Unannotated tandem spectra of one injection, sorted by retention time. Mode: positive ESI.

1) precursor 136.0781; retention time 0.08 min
(89.0316 168)
(91.0483 1000)
(92.0484 315)

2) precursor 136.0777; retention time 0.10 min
(90.6000 98)
(91.0461 1000)
(92.0375 185)
(92.8924 120)

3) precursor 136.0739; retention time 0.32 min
(91.0485 1000)
(91.5264 87)

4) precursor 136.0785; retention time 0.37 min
(91.0470 1000)
(91.3345 60)

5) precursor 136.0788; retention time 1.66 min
(91.0455 1000)
(92.0487 143)
(94.0182 60)
(120.0334 115)

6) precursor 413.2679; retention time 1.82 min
(277.9534 34)
(279.2337 183)
(281.0803 105)
(286.9782 37)
(293.2458 37)
(299.1412 68)
(300.9564 59)
(301.1356 409)
(301.8884 133)
(314.2258 56)
(331.1466 115)
(332.9530 124)
(334.9046 65)
(335.9401 115)
(342.2458 161)
(347.0387 102)
(347.2198 34)
(354.1096 50)
(358.2423 81)
(363.2715 28)
(365.1938 59)
(374.9944 74)
(389.8674 118)
(392.4123 19)
(411.0445 28)
(411.3465 22)
(413.2646 1000)

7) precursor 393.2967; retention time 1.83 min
(122.0148 82)
(277.1693 82)
(281.1661 99)
(281.2217 82)
(282.9677 55)
(296.1869 68)
(297.9388 55)
(301.1410 76)
(305.2361 105)
(307.1900 82)
(312.9618 51)
(322.0110 51)
(323.2177 80)
(326.9926 61)
(336.2338 101)
(345.2405 55)
(346.2498 101)
(346.8722 116)
(348.1523 59)
(348.9653 93)
(350.8772 70)
(363.6888 61)
(366.0504 53)
(366.2552 82)
(370.9567 68)
(371.9505 51)
(388.9341 105)
(393.2925 1000)

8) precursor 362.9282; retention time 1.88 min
(90.9737 624)
(158.9658 253)
(249.8859 148)
(271.7458 228)
(289.2227 235)
(294.9341 1000)
(316.0621 161)
(317.0322 228)
(318.0526 271)
(334.2906 228)
(346.9462 68)
(361.1916 296)

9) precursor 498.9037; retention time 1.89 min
(226.9579 210)
(288.9112 262)
(289.1755 122)
(294.8095 87)
(294.9386 1000)
(295.3172 70)
(301.1398 182)
(304.8921 63)
(356.8810 45)
(359.0817 115)
(360.8827 171)
(362.3776 52)
(362.9400 752)
(363.9933 59)
(364.9270 91)
(365.1018 94)
(375.7509 59)
(385.2310 108)
(388.8658 77)
(406.9193 91)
(410.0655 66)
(424.8806 140)
(430.2063 171)
(430.9066 262)
(431.1732 136)
(431.9013 98)
(461.2458 108)
(496.1733 70)

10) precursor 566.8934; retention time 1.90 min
(158.9590 54)
(288.9205 72)
(294.9331 484)
(295.0498 55)
(362.9283 1000)
(363.9477 42)
(430.9142 218)
(498.9012 50)

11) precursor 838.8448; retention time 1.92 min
(294.9377 769)
(317.9906 325)
(322.9442 359)
(332.9485 265)
(340.9131 273)
(350.9518 308)
(361.0414 265)
(362.9282 940)
(384.0212 299)
(404.2712 316)
(414.8918 299)
(420.8519 291)
(430.9257 1000)
(431.9117 487)
(433.0152 333)
(464.1495 291)
(491.9053 248)
(494.8899 316)
(498.9120 727)
(512.8884 282)
(533.2419 393)
(567.8709 786)
(622.7543 273)
(624.8427 282)
(634.8966 444)
(635.9089 350)
(705.9777 444)
(829.0577 256)

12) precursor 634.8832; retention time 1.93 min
(90.9722 115)
(169.0309 108)
(260.8056 90)
(294.9425 436)
(295.8919 95)
(306.9668 291)
(307.1200 90)
(310.9361 90)
(323.9611 108)
(329.2655 183)
(360.8436 90)
(362.9339 1000)
(365.1092 110)
(366.1112 108)
(368.8569 88)
(395.8930 93)
(410.9218 108)
(425.2271 93)
(430.9122 539)
(434.8360 93)
(436.8539 125)
(461.3031 108)
(488.8502 148)
(502.9173 100)
(503.3451 110)
(510.1996 93)
(585.8558 130)
(618.1745 90)

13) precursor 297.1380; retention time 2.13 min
(96.0523 144)
(100.0683 62)
(107.0631 54)
(108.0461 303)
(109.0410 121)
(110.0499 132)
(116.0408 59)
(117.0508 59)
(118.0931 56)
(122.0695 1000)
(123.0702 300)
(124.0911 69)
(125.1209 73)
(131.0517 67)
(136.0578 64)
(137.0342 72)
(145.0791 59)
(147.0384 54)
(150.0518 54)
(189.1314 81)
(251.0952 54)
(252.0985 75)
(269.1422 761)
(270.0912 61)
(271.1754 78)
(278.0768 132)
(279.1301 107)
(282.1275 59)

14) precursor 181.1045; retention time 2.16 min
(90.0341 264)
(94.0617 294)
(95.0546 491)
(96.0399 233)
(97.0128 184)
(97.0744 264)
(99.0264 215)
(104.0669 153)
(105.0450 282)
(107.0774 227)
(109.0637 626)
(111.0585 209)
(111.9977 160)
(115.0518 190)
(118.0582 147)
(120.0828 166)
(122.0655 896)
(125.0728 1000)
(132.0606 294)
(134.0652 251)
(136.0310 294)
(138.0163 92)
(146.0479 172)
(148.1961 141)
(163.0663 172)

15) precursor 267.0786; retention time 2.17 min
(96.0425 43)
(106.0540 65)
(107.0475 99)
(108.0432 137)
(109.0309 58)
(110.0569 167)
(119.0315 539)
(120.0405 56)
(136.0633 1000)
(249.1356 47)
(265.1053 125)

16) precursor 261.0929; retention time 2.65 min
(93.0504 90)
(94.0143 83)
(95.0537 200)
(99.0839 222)
(100.0684 102)
(102.0013 59)
(103.0379 51)
(106.0548 53)
(107.0550 67)
(108.0767 59)
(109.0860 57)
(110.0571 1000)
(111.0613 293)
(112.0361 138)
(113.0709 67)
(115.0525 84)
(118.0784 90)
(122.0636 96)
(123.0620 224)
(126.0406 43)
(127.0899 75)
(130.0354 98)
(141.0665 815)
(153.0528 75)
(197.0886 277)
(198.1035 81)
(242.9883 88)
(243.0748 67)

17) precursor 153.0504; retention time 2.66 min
(91.0482 252)
(93.0266 66)
(94.0656 238)
(95.0196 210)
(107.0476 154)
(108.0395 353)
(109.0508 1000)
(110.0315 773)
(118.0547 213)
(127.0974 112)
(131.1480 59)
(133.0464 143)
(136.0744 245)
(138.0137 136)

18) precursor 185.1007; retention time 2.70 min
(86.0569 162)
(89.9331 225)
(93.0616 221)
(93.9668 72)
(94.0567 1000)
(96.0666 167)
(97.9688 153)
(108.0366 347)
(109.0718 212)
(110.0582 180)
(111.0880 892)
(112.0826 189)
(114.0526 378)
(115.0510 243)
(118.9430 81)
(124.0336 171)
(129.0632 176)
(136.8686 153)
(142.0872 149)
(157.1039 153)

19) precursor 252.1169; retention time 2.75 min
(91.0522 155)
(94.0393 60)
(109.0534 167)
(110.0570 333)
(114.0924 52)
(117.0527 126)
(119.0317 833)
(120.0377 50)
(136.0609 1000)
(137.0552 112)
(148.0720 61)

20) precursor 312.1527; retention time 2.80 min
(96.0385 53)
(97.0308 40)
(103.0787 80)
(104.9602 19)
(108.0450 38)
(110.0468 117)
(111.0474 37)
(112.0807 56)
(115.0412 55)
(121.0720 46)
(122.0659 98)
(155.0719 44)
(185.1060 52)
(252.9937 50)
(266.0422 48)
(266.1970 31)
(269.8100 18)
(270.3161 59)
(271.0211 46)
(272.0579 33)
(277.0887 45)
(294.0981 55)
(300.0211 37)
(309.7119 15)
(309.7960 25)
(310.3867 12)
(312.1513 1000)

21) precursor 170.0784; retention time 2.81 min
(86.0548 270)
(90.0293 145)
(95.0548 266)
(98.0801 167)
(107.0591 133)
(108.0574 137)
(109.0195 61)
(114.0465 122)
(117.0480 141)
(122.0706 182)
(123.0751 1000)

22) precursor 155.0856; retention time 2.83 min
(93.9731 43)
(94.0448 632)
(110.0814 359)
(116.9784 120)
(122.0903 316)
(127.0824 1000)
(136.0958 607)

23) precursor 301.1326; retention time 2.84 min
(91.0472 44)
(93.0366 53)
(95.0849 19)
(106.0665 27)
(107.0473 88)
(110.0681 294)
(111.1011 28)
(120.0461 31)
(121.0429 24)
(125.0842 26)
(134.0681 13)
(136.0839 19)
(232.0732 18)
(257.0673 18)
(271.9079 17)
(272.8220 15)
(273.1347 179)
(274.1483 25)
(276.0442 20)
(283.9224 27)
(284.0973 110)
(284.2921 13)
(285.2131 17)
(286.9928 16)
(296.0780 18)
(301.1293 1000)

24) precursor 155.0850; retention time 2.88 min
(95.0485 213)
(99.0827 627)
(108.0844 314)
(109.0736 314)
(110.0448 231)
(114.8428 41)
(115.0813 118)
(127.0858 1000)
(137.0634 207)

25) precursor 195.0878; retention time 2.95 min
(94.0649 255)
(96.0104 134)
(103.0508 248)
(105.0494 114)
(107.0767 87)
(108.0726 81)
(109.0570 228)
(110.0573 1000)
(111.0641 517)
(112.0279 134)
(117.0485 40)
(122.0497 60)
(123.0638 309)
(124.1101 335)
(125.0731 705)
(130.0555 188)
(133.0818 269)
(143.0147 215)
(146.0414 94)
(152.0689 181)
(172.1836 54)

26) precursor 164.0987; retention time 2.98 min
(91.0592 204)
(92.0172 364)
(93.0341 432)
(94.0275 764)
(95.0476 176)
(95.9982 60)
(100.0688 112)
(102.0271 88)
(104.0178 128)
(105.0680 332)
(107.0324 208)
(108.0496 332)
(109.0190 192)
(110.0695 136)
(118.0244 164)
(118.8706 64)
(119.0363 372)
(119.9498 44)
(120.0388 808)
(121.0481 1000)
(122.0602 476)
(123.0662 488)
(124.1082 192)
(125.0677 208)
(147.0828 96)
(148.9938 72)
(149.0898 148)

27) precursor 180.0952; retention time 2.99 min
(94.0553 305)
(96.0392 265)
(99.0223 93)
(104.0428 271)
(105.0365 192)
(108.0790 185)
(109.0430 139)
(109.9175 113)
(110.0309 1000)
(113.0457 179)
(118.0351 219)
(119.0642 517)
(120.0813 238)
(121.0731 205)
(122.0593 530)
(132.0857 185)
(137.0464 212)
(143.0376 139)
(144.0412 285)
(180.0968 185)

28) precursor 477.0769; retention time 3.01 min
(91.0465 111)
(121.0362 125)
(247.0073 111)
(265.0056 108)
(266.0193 133)
(267.0775 1000)
(268.0919 211)
(270.0368 201)
(278.0689 149)
(292.9701 168)
(296.0326 133)
(301.1250 241)
(319.0247 144)
(323.0366 255)
(324.0461 173)
(342.0630 108)
(349.0498 130)
(353.0698 111)
(357.2138 106)
(362.0718 236)
(363.0680 179)
(365.0283 157)
(381.0885 515)
(382.0902 201)
(390.0687 111)
(404.1093 287)
(406.0836 239)
(427.1130 106)

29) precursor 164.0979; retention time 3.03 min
(86.0520 59)
(92.0277 57)
(93.0265 225)
(94.0344 813)
(96.0447 150)
(97.0653 65)
(105.0581 100)
(106.0320 116)
(106.0763 107)
(107.0362 252)
(108.0421 706)
(109.0281 151)
(110.0690 61)
(112.0550 72)
(118.0385 61)
(119.0354 112)
(120.0431 1000)
(121.0493 928)
(122.0483 338)
(123.0670 248)
(128.0558 57)
(135.0259 62)
(137.1395 68)
(146.0647 54)
(148.0547 141)
(149.0668 109)
(162.0816 88)
(164.0959 594)

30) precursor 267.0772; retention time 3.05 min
(95.0538 85)
(104.0431 117)
(105.0594 170)
(106.0555 138)
(107.0498 35)
(108.0397 141)
(119.0591 145)
(124.0733 184)
(126.0701 138)
(136.0654 223)
(138.0531 71)
(141.0719 99)
(152.0572 124)
(180.0733 64)
(192.0672 25)
(198.9727 39)
(267.0751 1000)

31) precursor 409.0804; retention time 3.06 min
(97.9661 125)
(111.0926 100)
(119.0342 108)
(120.0383 240)
(123.0658 100)
(125.0623 205)
(133.9461 105)
(137.0713 161)
(149.0762 117)
(153.0613 95)
(162.0218 135)
(164.0953 1000)
(165.1129 95)
(174.9442 100)
(264.9468 93)
(273.0314 122)
(276.0497 90)
(279.0392 95)
(281.0676 98)
(285.0533 125)
(294.0451 122)
(320.0479 105)
(343.0151 90)
(361.0555 105)
(363.0587 132)
(381.0875 866)
(393.1072 103)
(404.0856 232)

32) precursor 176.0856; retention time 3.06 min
(91.0468 264)
(94.0467 253)
(102.0092 224)
(103.0484 190)
(105.0433 1000)
(107.0446 241)
(117.0588 224)
(118.0374 264)
(130.0549 236)
(131.0188 132)
(133.0752 230)
(160.0868 149)

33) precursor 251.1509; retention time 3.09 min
(93.0383 240)
(95.0578 152)
(100.0717 52)
(104.0462 86)
(107.0462 99)
(110.0686 1000)
(119.0414 50)
(121.0454 98)
(122.0799 57)
(127.0585 48)
(130.0451 71)
(138.0651 64)
(139.0927 45)
(148.0916 41)
(164.0911 56)
(219.1144 43)
(249.1399 97)
(251.1511 196)

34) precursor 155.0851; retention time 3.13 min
(82.0549 140)
(85.0431 130)
(93.0542 135)
(97.0709 106)
(98.0520 210)
(99.0851 449)
(110.0475 75)
(113.0640 58)
(122.0731 82)
(127.0870 1000)
(128.0832 89)
(128.1247 82)
(129.1103 92)
(155.0814 217)

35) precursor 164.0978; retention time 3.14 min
(92.0139 89)
(93.0270 210)
(94.0331 484)
(95.0549 87)
(96.0598 55)
(105.0350 54)
(106.0407 94)
(107.0387 98)
(108.0438 341)
(109.0356 80)
(118.0369 50)
(119.0301 308)
(120.0392 931)
(121.0469 1000)
(122.0494 204)
(123.0594 335)
(137.0893 55)
(148.0619 51)
(149.0627 135)
(162.0876 66)
(164.0944 939)

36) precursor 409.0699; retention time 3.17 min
(93.0616 51)
(95.0517 50)
(96.0513 49)
(108.0393 52)
(110.0678 61)
(121.0765 77)
(123.0612 200)
(125.0626 57)
(146.0696 52)
(149.0791 91)
(164.0915 1000)
(165.0916 158)
(252.1221 55)
(255.0114 91)
(267.0756 133)
(267.1566 59)
(272.9987 74)
(282.1187 52)
(289.0205 49)
(296.0499 99)
(297.0333 85)
(342.9935 53)
(363.0706 99)
(379.0816 50)
(381.0779 421)
(382.0801 63)
(397.8521 50)
(404.1022 234)

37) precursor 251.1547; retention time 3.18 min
(93.0380 347)
(95.0582 50)
(96.0429 114)
(110.0666 1000)
(111.0661 109)
(120.0298 55)
(121.0652 46)
(134.0627 44)
(251.1556 222)

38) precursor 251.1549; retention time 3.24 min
(93.0372 247)
(94.0581 41)
(95.0534 50)
(110.0681 1000)

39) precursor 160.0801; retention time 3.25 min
(102.0415 672)
(103.0533 468)
(103.9187 123)
(104.0517 421)
(105.0541 41)
(105.9886 47)
(107.0033 82)
(114.9822 70)
(115.0462 386)
(116.0665 479)
(118.0598 187)
(120.0393 240)
(121.0470 94)
(127.0375 234)
(128.0454 281)
(129.9857 211)
(130.0598 1000)
(130.1486 105)
(132.0721 643)
(134.8484 64)
(140.0644 140)
(145.0465 228)

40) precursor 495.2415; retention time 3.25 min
(93.0473 52)
(96.0568 50)
(110.0697 1000)
(111.0732 75)
(136.0624 104)
(251.1466 450)
(252.1595 48)
(267.0581 60)
(282.1170 180)
(317.0232 56)
(332.0096 42)

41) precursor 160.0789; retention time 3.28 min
(89.0310 237)
(90.0454 151)
(91.0530 144)
(100.0199 172)
(101.0348 93)
(102.0438 199)
(103.0430 986)
(104.0634 79)
(105.0692 148)
(115.0526 691)
(117.0485 217)
(120.0415 141)
(121.0629 93)
(129.0529 172)
(130.0602 1000)
(131.0749 337)
(132.0700 316)
(143.0653 96)

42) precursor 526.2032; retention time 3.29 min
(136.0596 390)
(267.0731 42)
(282.1188 1000)
(283.0617 78)
(283.1133 107)

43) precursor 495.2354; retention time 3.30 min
(93.0384 41)
(110.0679 1000)
(136.0635 41)
(251.1440 395)
(252.1445 63)
(267.0786 50)
(282.1165 200)
(452.0940 77)

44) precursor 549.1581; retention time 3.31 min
(122.0707 52)
(263.9855 75)
(267.0789 1000)
(268.0803 238)
(282.1132 215)
(288.7602 59)
(301.1308 60)
(304.1250 124)
(305.0830 157)
(305.2023 55)
(306.0681 161)
(308.1042 52)
(313.2543 114)
(317.0427 152)
(317.9912 52)
(321.0444 60)
(327.0381 56)
(338.0836 53)
(370.0428 59)
(376.0143 70)
(420.0806 70)
(429.0075 56)
(433.1025 125)
(435.1131 101)
(460.0573 52)
(461.1642 56)
(506.1837 59)
(549.1638 114)

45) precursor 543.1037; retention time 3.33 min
(99.0412 232)
(110.0320 226)
(263.0012 232)
(265.0951 250)
(267.0763 524)
(271.0577 250)
(279.0309 268)
(282.1271 695)
(283.1388 366)
(297.1082 1000)
(299.0657 268)
(300.1232 360)
(301.1155 396)
(316.0499 402)
(317.0204 750)
(326.0737 244)
(339.0279 226)
(340.0266 518)
(341.1113 281)
(344.0514 250)
(348.1677 232)
(355.1091 244)
(431.1137 226)
(432.0891 445)
(454.0117 226)
(456.0155 268)
(495.0873 311)
(500.1375 287)

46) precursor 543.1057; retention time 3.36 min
(136.0599 479)
(141.9941 286)
(160.0086 260)
(267.0940 260)
(282.1239 932)
(285.0329 245)
(296.0677 286)
(297.1118 1000)
(298.1141 672)
(299.0017 458)
(299.0945 286)
(300.1672 286)
(301.1234 432)
(302.0919 312)
(303.0323 255)
(317.0194 833)
(318.0126 708)
(331.9739 271)
(340.0330 870)
(388.0808 245)
(425.0782 255)
(427.0800 260)
(428.0602 240)
(430.1036 312)
(507.0723 281)
(523.6667 240)
(541.1272 266)
(543.1138 901)

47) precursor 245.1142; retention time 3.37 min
(98.0577 79)
(125.0688 1000)
(126.0737 135)
(127.0512 62)
(153.0683 41)
(181.0953 125)

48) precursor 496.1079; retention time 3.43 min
(93.0351 101)
(109.0325 128)
(110.0684 1000)
(111.0687 250)
(127.0668 82)
(149.0474 84)
(251.1408 234)
(252.1396 109)
(267.0696 84)
(273.0888 76)
(281.0941 95)
(286.0114 76)
(293.0963 72)
(294.0308 80)
(299.0204 93)
(306.0407 93)
(317.0246 436)
(319.0257 84)
(340.0322 238)
(354.0455 78)
(368.0704 109)
(407.0984 76)
(452.0856 674)
(453.0791 250)
(454.0974 175)
(467.1383 82)
(480.9979 74)
(484.0630 103)

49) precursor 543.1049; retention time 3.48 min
(123.0729 114)
(152.0589 522)
(267.0772 173)
(279.0190 91)
(282.1042 162)
(282.2260 91)
(294.0345 158)
(297.1191 116)
(298.1117 672)
(298.2220 164)
(299.1067 347)
(300.0944 240)
(301.1106 192)
(302.0677 126)
(303.0167 130)
(309.0378 93)
(317.0186 567)
(318.0324 133)
(326.2784 97)
(336.0782 114)
(340.0438 301)
(341.0612 116)
(342.0658 95)
(346.0349 152)
(400.0689 103)
(426.0604 171)
(479.1195 215)
(543.1073 1000)

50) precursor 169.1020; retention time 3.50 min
(96.0758 293)
(97.0781 350)
(98.0551 1000)
(105.9479 130)
(106.0686 463)
(107.0737 236)
(109.0304 203)
(109.0871 203)
(113.0532 260)
(123.0746 325)
(125.1017 325)
(133.0417 382)
(138.0897 390)
(145.8158 65)
(151.0715 415)
(152.0713 333)
(169.1026 602)

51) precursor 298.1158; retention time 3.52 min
(98.0527 1000)
(106.0600 267)
(107.0290 81)
(108.0475 180)
(109.0446 248)
(110.0356 646)
(113.0285 211)
(113.1060 280)
(113.9888 130)
(122.0670 112)
(123.0587 205)
(124.0743 242)
(135.0334 416)
(152.0628 571)
(153.0602 298)
(263.1438 199)
(279.2064 224)
(280.8450 87)
(281.1078 143)

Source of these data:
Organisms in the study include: Salinispora, Pseudomonas stutzeri, Pseudomonas plecoglossicida, Bacillus velezensis
Mass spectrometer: micrOTOF-Q II
Preparation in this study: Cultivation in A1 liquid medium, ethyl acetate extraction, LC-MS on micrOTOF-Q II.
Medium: A1 liquid medium
Extract: ethyl acetate
Material: culture extract
Study: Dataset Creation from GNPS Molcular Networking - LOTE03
